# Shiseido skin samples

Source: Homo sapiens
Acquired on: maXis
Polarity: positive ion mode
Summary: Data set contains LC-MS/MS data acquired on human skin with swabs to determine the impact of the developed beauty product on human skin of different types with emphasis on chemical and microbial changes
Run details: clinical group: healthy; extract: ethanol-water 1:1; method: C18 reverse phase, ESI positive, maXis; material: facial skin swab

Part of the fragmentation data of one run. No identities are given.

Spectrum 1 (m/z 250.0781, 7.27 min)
(232.076,10000)
(204.077,8316)
(233.074,2983)
(177.071,2151)
(181.061,1887)
(182.094,1887)
(176.061,1624)
(231.212,1521)
(105.030,1460)
(206.087,1218)

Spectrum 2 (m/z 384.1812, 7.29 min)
(255.233,10000)
(168.077,9594)
(119.049,8146)
(127.141,7904)
(355.215,7904)
(161.002,7824)
(197.047,7259)
(303.321,7017)
(365.310,6293)
(272.066,5971)

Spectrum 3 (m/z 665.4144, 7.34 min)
(662.454,10000)
(663.458,4475)
(661.446,1210)
(526.115,325)

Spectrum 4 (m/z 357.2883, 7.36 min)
(265.251,10000)
(339.289,7427)
(195.171,3252)
(247.241,3252)
(95.088,2527)
(337.274,2417)
(140.070,2395)
(183.168,2285)
(267.282,2263)
(340.298,2263)

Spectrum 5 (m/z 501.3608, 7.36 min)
(501.366,10000)
(499.388,8716)
(241.193,3955)
(459.753,3552)
(340.229,2930)
(179.075,2820)
(307.088,2747)
(173.137,2563)
(441.261,2527)
(359.332,2454)

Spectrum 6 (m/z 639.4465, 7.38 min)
(255.233,10000)
(636.443,4641)
(637.375,4607)
(635.874,3628)
(459.755,3562)
(544.298,3333)
(558.268,3203)
(558.724,3105)
(147.109,3071)
(121.034,3005)

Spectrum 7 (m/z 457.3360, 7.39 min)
(135.116,10000)
(414.135,9387)
(289.182,6489)
(443.532,6413)
(439.349,5876)
(187.092,5800)
(455.012,5573)
(127.070,5418)
(337.311,5342)
(267.179,5116)

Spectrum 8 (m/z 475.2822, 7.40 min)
(251.049,10000)
(419.232,7729)
(363.173,6914)
(307.108,5273)
(420.245,2656)
(308.113,1628)
(195.076,1558)
(381.171,1543)
(421.894,1458)
(233.036,1385)

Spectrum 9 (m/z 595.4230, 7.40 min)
(255.230,10000)
(256.235,2188)
(103.077,681)
(122.084,663)
(147.099,646)
(194.116,646)
(315.142,617)
(311.297,577)
(105.079,548)
(436.341,519)

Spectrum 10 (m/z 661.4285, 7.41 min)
(659.130,10000)
(305.253,9612)
(133.092,9414)
(601.410,9118)
(495.237,8927)
(659.457,8335)
(311.299,8138)
(339.319,7750)
(360.863,7750)
(286.991,7256)

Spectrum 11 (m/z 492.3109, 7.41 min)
(475.296,10000)
(363.173,4575)
(144.079,4243)
(459.014,3091)
(153.094,3030)
(414.346,2939)
(490.350,2817)
(482.799,2666)
(400.843,2576)
(419.232,2576)

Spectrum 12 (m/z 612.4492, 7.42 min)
(255.231,10000)
(256.235,2029)
(103.076,1708)
(281.146,718)
(309.215,611)
(569.302,599)
(117.094,581)
(328.216,522)
(147.100,468)
(132.086,463)

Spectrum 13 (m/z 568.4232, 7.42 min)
(255.231,10000)
(256.236,1676)
(103.073,508)
(257.241,472)
(343.287,406)

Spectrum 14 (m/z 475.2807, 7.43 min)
(363.173,10000)
(251.047,8979)
(419.230,7661)
(307.106,6416)
(364.167,1810)
(311.219,1305)
(473.305,1293)
(333.090,1232)
(455.332,1219)
(280.136,1108)

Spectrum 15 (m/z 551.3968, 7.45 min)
(255.231,10000)
(536.998,2419)
(89.056,1714)
(503.337,1185)
(537.997,1146)
(343.306,1097)
(551.403,1087)
(549.300,1048)
(165.939,1028)
(256.237,989)

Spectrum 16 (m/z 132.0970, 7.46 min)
(86.096,10000)
(132.099,6196)
(100.015,2389)
(112.022,2126)
(84.944,1917)

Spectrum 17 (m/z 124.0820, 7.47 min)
(124.085,10000)
(124.107,3257)
(124.036,1461)
(123.091,1378)
(124.167,480)

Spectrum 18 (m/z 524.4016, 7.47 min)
(255.231,10000)
(256.232,1920)
(507.386,679)
(442.482,386)
(227.134,381)
(441.951,351)

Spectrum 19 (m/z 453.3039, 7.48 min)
(451.296,10000)
(327.262,9503)
(420.121,9503)
(239.153,8096)
(336.223,8096)
(407.287,6610)
(292.852,6527)
(197.134,5700)
(357.294,5700)
(449.235,5700)

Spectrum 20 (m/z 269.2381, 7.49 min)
(251.238,10000)
(233.224,3987)
(153.125,3848)
(157.120,3848)
(112.116,3333)
(113.058,3093)
(95.095,3059)
(223.065,3025)
(267.235,2474)
(139.106,2440)

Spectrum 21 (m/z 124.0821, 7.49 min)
(100.034,10000)

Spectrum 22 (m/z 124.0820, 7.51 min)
(124.086,10000)
(124.034,1015)

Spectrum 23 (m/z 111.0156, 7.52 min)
(99.531,10000)
(90.526,8052)
(108.517,7178)
(100.509,2983)
(98.513,2817)
(91.505,2303)

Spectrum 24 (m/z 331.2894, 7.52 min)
(313.299,10000)
(149.059,7678)
(122.068,7588)
(239.232,7412)
(296.905,6251)
(310.845,5538)
(329.200,5266)
(282.988,4822)
(329.251,4286)
(111.082,2411)

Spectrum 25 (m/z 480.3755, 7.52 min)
(255.231,10000)
(256.239,1227)
(211.203,562)
(205.085,450)
(428.316,431)
(385.087,398)
(257.255,393)
(450.809,379)
(109.100,360)
(147.102,356)

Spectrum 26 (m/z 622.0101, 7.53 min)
(620.393,10000)
(311.290,5993)
(227.930,4632)
(599.753,3597)
(288.933,3486)
(610.917,3107)
(226.922,3025)
(290.924,2398)
(367.283,2343)
(508.834,2289)

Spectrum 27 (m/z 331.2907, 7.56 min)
(313.284,10000)
(329.211,8334)
(295.223,6430)
(205.162,6033)
(109.068,3970)
(199.167,2460)

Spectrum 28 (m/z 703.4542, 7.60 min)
(335.219,10000)
(691.619,4895)
(701.513,4222)
(686.492,3510)
(701.409,3440)
(176.114,3191)
(391.210,3191)
(671.226,3121)
(392.251,2979)
(377.234,2872)

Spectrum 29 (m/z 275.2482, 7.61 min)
(257.246,10000)
(258.249,2235)
(97.101,647)
(257.197,641)
(257.319,599)
(117.091,515)
(205.139,503)
(265.324,443)
(259.250,407)
(107.069,401)

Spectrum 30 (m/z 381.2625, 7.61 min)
(175.175,10000)
(379.276,5570)
(379.160,4749)
(379.330,4179)
(254.821,3924)
(187.040,3293)

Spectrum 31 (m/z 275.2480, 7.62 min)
(257.246,10000)
(258.250,2095)
(109.115,1034)
(89.061,991)
(256.268,824)
(131.111,780)
(205.177,780)
(82.938,578)
(259.258,535)
(256.778,500)

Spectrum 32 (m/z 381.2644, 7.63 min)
(225.909,10000)
(244.171,10000)
(378.172,8062)
(203.025,7856)
(365.338,7655)
(155.115,7554)
(379.240,6326)
(379.269,5611)
(296.205,5410)
(379.415,4796)

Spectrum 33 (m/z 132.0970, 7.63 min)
(132.099,10000)
(86.095,6719)
(100.013,3838)
(111.020,3777)
(112.016,3467)
(92.001,3438)
(82.052,3252)
(120.023,2942)
(117.961,2878)
(98.957,2725)

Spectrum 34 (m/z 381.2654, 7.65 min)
(321.270,10000)
(143.083,9703)
(183.112,6998)
(363.298,6998)
(379.304,6101)
(379.248,5603)
(323.261,4200)
(231.244,2000)

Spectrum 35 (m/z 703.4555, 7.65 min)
(701.485,10000)
(478.203,1029)
(125.055,989)
(555.383,939)
(545.813,918)
(604.425,878)
(334.205,858)
(517.282,848)
(687.490,797)
(237.152,737)

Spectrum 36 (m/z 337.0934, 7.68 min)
(278.849,10000)
(151.096,9756)
(243.846,8398)
(258.856,7655)
(332.021,2716)
(145.058,2223)

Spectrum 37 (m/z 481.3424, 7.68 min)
(457.135,10000)
(195.127,9896)
(240.147,9694)
(89.056,8970)
(323.258,8455)
(163.903,7523)
(397.303,7523)
(343.215,7321)
(211.129,6910)
(437.170,6186)

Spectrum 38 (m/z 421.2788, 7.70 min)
(208.214,10000)
(259.086,6538)
(289.836,5960)
(405.289,5767)
(272.934,5574)
(183.043,4229)
(323.683,1826)
(413.882,1731)

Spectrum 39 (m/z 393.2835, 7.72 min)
(357.220,10000)
(255.231,8336)
(306.165,8096)
(391.202,7144)
(227.229,5000)
(357.246,4764)
(376.324,4764)
(308.026,4524)
(290.862,2262)

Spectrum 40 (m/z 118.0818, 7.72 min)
(118.084,10000)
(100.022,1914)
(91.053,1895)

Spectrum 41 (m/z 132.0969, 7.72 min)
(116.972,10000)
(86.099,8515)
(120.021,7500)
(117.956,6132)
(112.016,5893)
(121.022,4941)
(101.043,1131)

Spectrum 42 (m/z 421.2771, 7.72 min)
(137.100,10000)
(385.336,9339)
(153.020,8459)
(223.095,8352)
(243.065,8352)
(366.346,8132)
(385.825,7692)
(419.342,7582)
(384.318,6815)
(357.195,6595)

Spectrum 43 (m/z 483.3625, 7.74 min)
(481.351,10000)
(481.288,5551)
(419.076,3598)
(207.011,2522)
(133.096,2493)
(217.141,2352)
(289.122,2324)
(289.977,2266)
(451.401,2181)
(268.025,1984)

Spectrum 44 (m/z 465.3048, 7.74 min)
(463.361,10000)
(339.226,8367)
(210.121,8233)
(169.200,6872)
(109.101,6327)
(227.136,5917)
(165.170,5850)
(153.125,5783)
(395.992,5783)
(232.122,5716)

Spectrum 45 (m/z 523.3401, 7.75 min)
(521.342,10000)
(199.140,3961)
(212.106,3807)
(220.074,3269)
(211.091,3191)
(493.783,3191)
(224.101,3077)
(479.111,2770)
(507.498,2770)
(342.835,2731)

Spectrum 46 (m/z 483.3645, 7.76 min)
(481.364,10000)
(89.060,5000)
(184.073,4068)
(343.794,3772)
(181.078,3601)
(480.343,3305)
(226.252,3263)
(284.125,3219)
(297.245,3178)
(442.100,3136)

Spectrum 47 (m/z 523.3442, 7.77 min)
(333.221,10000)
(183.111,9113)
(278.947,9113)
(261.147,8136)
(313.263,7939)
(521.405,7939)
(521.353,6761)
(290.873,6568)
(487.306,6568)
(481.306,6174)

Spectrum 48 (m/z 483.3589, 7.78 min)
(481.368,10000)
(316.262,2632)
(450.814,2034)
(158.125,1914)
(223.169,1914)
(339.287,1914)
(463.324,1866)
(392.744,1818)
(411.331,1674)
(442.058,1650)

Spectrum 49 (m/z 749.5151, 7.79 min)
(486.219,10000)
(399.250,8165)
(509.340,8000)
(175.133,7083)
(565.687,7000)
(89.062,6748)
(216.182,6583)
(597.128,6583)
(721.245,6583)
(739.487,6417)

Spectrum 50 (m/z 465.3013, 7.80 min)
(290.845,10000)
(158.962,9204)
(381.300,7327)
(97.065,6929)
(127.146,6829)
(227.128,6829)
(443.979,6829)
(295.226,6632)
(187.026,6137)
(369.354,5840)

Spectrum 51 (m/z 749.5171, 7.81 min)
(747.533,10000)
(733.456,9661)
(608.499,8815)
(747.085,8815)
(203.069,7625)
(197.121,7372)
(349.264,7372)
(233.076,6866)
(231.144,6015)
(439.914,6015)

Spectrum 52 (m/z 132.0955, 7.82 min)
(86.093,10000)
(115.966,2203)
(116.994,2067)
(117.955,1543)

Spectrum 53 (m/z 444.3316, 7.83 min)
(261.161,10000)
(385.144,8587)
(130.085,7715)
(184.139,7715)
(398.721,7715)
(121.099,7175)
(160.092,6958)
(152.104,6736)
(262.974,5868)
(149.130,5545)

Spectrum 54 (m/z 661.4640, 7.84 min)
(325.276,10000)
(658.453,9329)
(237.111,8882)
(427.957,8734)
(497.302,7163)
(101.069,6421)
(643.463,6345)
(483.033,6197)
(517.271,6045)
(642.469,5968)

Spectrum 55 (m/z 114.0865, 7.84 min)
(114.092,10000)
(114.054,1504)

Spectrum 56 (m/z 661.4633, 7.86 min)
(497.673,10000)
(125.093,9081)
(658.468,8449)
(167.105,7184)
(337.251,7184)
(337.117,6902)
(326.691,6690)
(258.910,6477)
(659.500,6408)
(135.007,6057)

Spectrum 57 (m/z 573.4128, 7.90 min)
(85.065,10000)
(537.502,7318)
(159.117,6377)
(193.085,6305)
(344.841,6305)
(194.149,6157)
(375.217,5000)
(503.170,4857)
(544.987,4857)
(323.176,4709)

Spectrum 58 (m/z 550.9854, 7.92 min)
(527.993,10000)
(538.994,6919)
(442.457,4783)
(432.941,3320)
(538.505,3281)
(548.510,3281)
(528.495,3242)
(528.992,3242)
(536.991,3201)
(548.394,3044)

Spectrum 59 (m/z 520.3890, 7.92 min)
(371.240,10000)
(453.234,9115)
(473.803,9024)
(322.320,8847)
(270.165,8761)
(82.943,8670)
(205.155,8407)
(232.929,8054)
(272.183,8054)
(271.168,7609)

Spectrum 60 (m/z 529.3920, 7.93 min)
(203.172,10000)
(499.033,9804)
(261.181,8919)
(526.454,8723)
(297.252,8630)
(164.081,8434)
(337.273,8140)
(209.082,6472)
(512.849,5885)
(209.119,5391)

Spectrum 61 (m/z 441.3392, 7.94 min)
(360.423,10000)
(207.175,7753)
(439.296,7753)
(359.795,7079)
(360.349,6742)
(435.228,6404)
(363.859,5393)
(111.961,2022)
(360.385,1236)

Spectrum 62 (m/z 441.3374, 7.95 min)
(313.134,10000)
(149.128,7674)
(163.907,7524)
(405.350,6695)
(402.975,6166)
(288.897,5491)
(421.846,4887)
(107.078,3837)
(240.884,3837)
(233.188,3687)

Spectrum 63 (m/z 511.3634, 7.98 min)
(203.180,10000)
(261.184,9565)
(511.370,5762)
(391.326,5649)
(451.352,4668)
(199.147,4294)
(249.188,3948)
(173.128,3604)
(186.139,3025)
(158.963,2969)

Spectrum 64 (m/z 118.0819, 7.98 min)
(118.084,10000)
(118.460,438)

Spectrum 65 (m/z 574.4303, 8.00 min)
(258.168,10000)
(256.969,5267)
(201.019,5000)
(128.078,4553)
(453.943,4373)
(225.151,4196)
(463.771,4016)
(284.166,3972)
(139.964,3658)
(416.180,3571)

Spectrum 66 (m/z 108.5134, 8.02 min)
(98.514,10000)
(90.163,5825)
(89.841,4172)
(99.977,4077)
(86.562,2039)
(86.702,1941)
(88.079,1844)
(89.253,1165)

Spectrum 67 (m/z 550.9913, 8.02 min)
(117.092,10000)
(536.986,7749)
(133.088,5361)
(196.125,5044)
(383.216,4595)
(399.772,4280)
(433.339,4233)
(385.985,4143)
(393.258,3918)
(549.412,3828)

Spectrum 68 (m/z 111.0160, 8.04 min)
(98.009,10000)
(88.022,8623)
(88.998,8406)
(97.007,8042)
(100.010,7900)
(92.945,4058)
(109.017,1884)
(99.951,1667)
(91.978,1595)

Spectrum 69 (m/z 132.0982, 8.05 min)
(132.098,10000)
(116.970,4324)
(86.099,3401)
(101.009,3401)
(115.955,2910)
(98.957,2421)
(126.957,2306)

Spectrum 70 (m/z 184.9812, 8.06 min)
(161.969,10000)
(179.979,7256)
(133.971,5918)
(143.966,3672)
(132.964,3088)
(166.094,2333)
(140.993,2203)
(143.944,2181)
(171.977,2139)
(162.025,2095)

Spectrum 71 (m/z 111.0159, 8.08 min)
(100.016,10000)
(109.010,8668)
(97.006,3555)

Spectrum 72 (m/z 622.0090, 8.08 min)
(540.012,10000)
(274.933,5285)
(243.976,5197)
(253.164,4449)
(309.960,4449)
(620.388,4449)
(558.034,4098)
(619.109,4052)
(334.937,4009)
(619.283,3963)

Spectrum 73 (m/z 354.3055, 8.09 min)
(331.302,10000)
(332.302,6847)
(149.061,5881)
(216.120,5296)
(332.925,5296)
(313.292,4437)
(182.125,4064)
(352.297,3797)
(215.085,3582)
(336.866,3424)

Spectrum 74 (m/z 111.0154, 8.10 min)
(91.007,10000)
(100.012,8643)

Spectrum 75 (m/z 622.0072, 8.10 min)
(274.938,10000)
(265.949,9372)
(591.455,8740)
(299.131,8269)
(539.648,8031)
(455.994,7718)
(540.003,7637)
(574.345,7480)
(619.427,6928)
(309.273,6614)

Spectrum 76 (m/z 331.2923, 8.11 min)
(331.297,10000)
(257.255,2325)
(111.057,2119)
(127.145,1770)
(97.097,1708)
(162.907,1317)
(288.163,1317)
(132.986,1029)
(250.841,1029)
(279.910,1029)

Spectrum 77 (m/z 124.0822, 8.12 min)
(124.087,10000)
(123.089,1074)
(124.037,900)
(123.964,236)

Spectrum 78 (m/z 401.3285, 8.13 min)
(399.252,10000)
(301.136,3550)
(149.134,2505)
(399.313,2255)
(247.926,1732)
(168.946,1566)
(270.196,1566)
(222.169,1503)
(320.172,1503)
(189.126,1378)

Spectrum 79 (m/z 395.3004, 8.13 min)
(361.218,10000)
(393.205,9298)
(309.220,8697)
(222.976,7301)
(353.294,6299)
(321.331,4898)
(305.181,3801)
(393.401,2500)
(393.327,1200)

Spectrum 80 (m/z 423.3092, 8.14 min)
(347.833,10000)
(400.230,9628)
(406.043,8223)
(219.034,7480)
(347.790,6638)
(308.915,6167)
(213.167,5514)
(402.743,5235)
(393.362,3644)
(211.063,3084)

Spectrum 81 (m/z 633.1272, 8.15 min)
(631.414,10000)
(211.147,9046)
(268.996,6907)
(497.394,6271)
(585.256,6271)
(275.153,6113)
(551.410,6113)
(171.102,5954)
(422.006,5954)
(554.221,5954)

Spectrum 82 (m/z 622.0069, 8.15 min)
(329.955,10000)
(331.241,8070)
(395.958,7930)
(406.225,7287)
(619.449,6359)
(540.982,6070)
(311.943,5930)
(113.062,5786)
(415.382,5716)
(606.479,5716)

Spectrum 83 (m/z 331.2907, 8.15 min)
(308.896,10000)
(314.293,9046)
(329.246,6546)
(313.283,5715)
(257.946,2142)

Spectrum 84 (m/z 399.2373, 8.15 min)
(302.141,10000)
(375.691,8141)
(161.134,7379)
(376.227,7240)
(302.795,6897)
(365.323,6275)
(301.132,5999)
(377.231,5793)
(149.138,5447)
(381.351,5381)

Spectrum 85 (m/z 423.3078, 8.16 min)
(325.233,10000)
(121.106,9756)
(209.047,9013)
(277.870,8264)
(153.047,6943)
(379.302,6529)
(169.016,6364)
(359.230,6364)
(170.997,5621)
(396.236,5621)

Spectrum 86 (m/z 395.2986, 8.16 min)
(393.297,10000)
(393.225,5615)
(276.109,3302)
(155.146,3149)
(359.213,2778)
(173.128,2685)
(280.838,2624)
(349.185,2252)
(377.181,2099)
(161.137,2006)

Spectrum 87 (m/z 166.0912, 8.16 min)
(166.095,10000)
(148.086,4253)
(132.959,2263)
(124.087,1533)
(125.079,1497)
(150.098,1350)
(149.078,1095)
(113.878,347)

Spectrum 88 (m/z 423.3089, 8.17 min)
(395.226,10000)
(203.024,7513)
(421.332,7448)
(311.140,6846)
(184.887,6708)
(172.988,6106)
(397.829,6038)
(379.215,5972)
(377.235,5903)
(420.774,5838)

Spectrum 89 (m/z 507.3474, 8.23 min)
(296.123,10000)
(201.861,7442)
(421.368,5865)
(332.716,5490)
(375.925,5490)
(427.933,5338)
(250.784,4962)
(505.361,4435)
(427.231,4359)
(505.335,4286)

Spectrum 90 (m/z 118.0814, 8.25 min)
(82.010,10000)

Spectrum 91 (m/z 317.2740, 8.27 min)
(299.271,10000)
(163.142,7044)
(131.083,6304)
(315.175,6247)
(135.124,5168)
(187.148,5114)
(206.151,4432)
(243.208,4317)
(209.898,4088)
(300.275,3749)

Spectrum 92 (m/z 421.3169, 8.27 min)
(384.337,10000)
(181.052,9837)
(189.075,8384)
(184.886,6774)
(231.193,6369)
(380.253,5805)
(377.228,5321)
(239.148,5242)
(237.126,4837)
(366.319,4595)

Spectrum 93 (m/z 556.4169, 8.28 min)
(309.219,10000)
(184.888,8866)
(503.403,7399)
(334.300,7156)
(111.081,6912)
(199.166,6753)
(95.089,6668)
(177.088,6504)
(249.200,6017)
(334.270,6017)

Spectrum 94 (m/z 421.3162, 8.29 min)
(296.856,10000)
(296.946,8605)
(158.960,7672)
(381.740,6626)
(151.096,6164)
(173.007,5464)
(292.866,3836)

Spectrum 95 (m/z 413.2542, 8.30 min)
(300.880,10000)
(133.104,6990)
(162.906,6724)
(370.267,5045)
(411.317,4955)
(411.348,3894)
(392.790,3274)
(131.090,1239)

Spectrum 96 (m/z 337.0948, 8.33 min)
(256.265,10000)
(213.855,6664)
(242.848,6409)
(335.174,4957)
(331.983,1538)

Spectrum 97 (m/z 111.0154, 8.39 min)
(111.089,10000)
(111.055,3167)
(110.068,2344)
(110.016,2245)

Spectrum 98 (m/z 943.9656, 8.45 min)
(245.146,10000)
(251.189,8133)
(565.665,7544)
(273.207,7456)
(615.012,6610)
(660.745,6441)
(693.176,6015)
(705.029,5764)
(204.902,5677)
(635.399,5595)

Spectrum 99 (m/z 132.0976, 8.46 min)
(108.518,10000)
(132.101,9302)
(99.513,4658)
(117.523,2727)
(112.521,2484)
(112.015,2441)
(109.515,2001)
(100.509,1935)
(87.097,1693)
(96.457,396)

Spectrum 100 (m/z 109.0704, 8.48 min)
(109.076,10000)
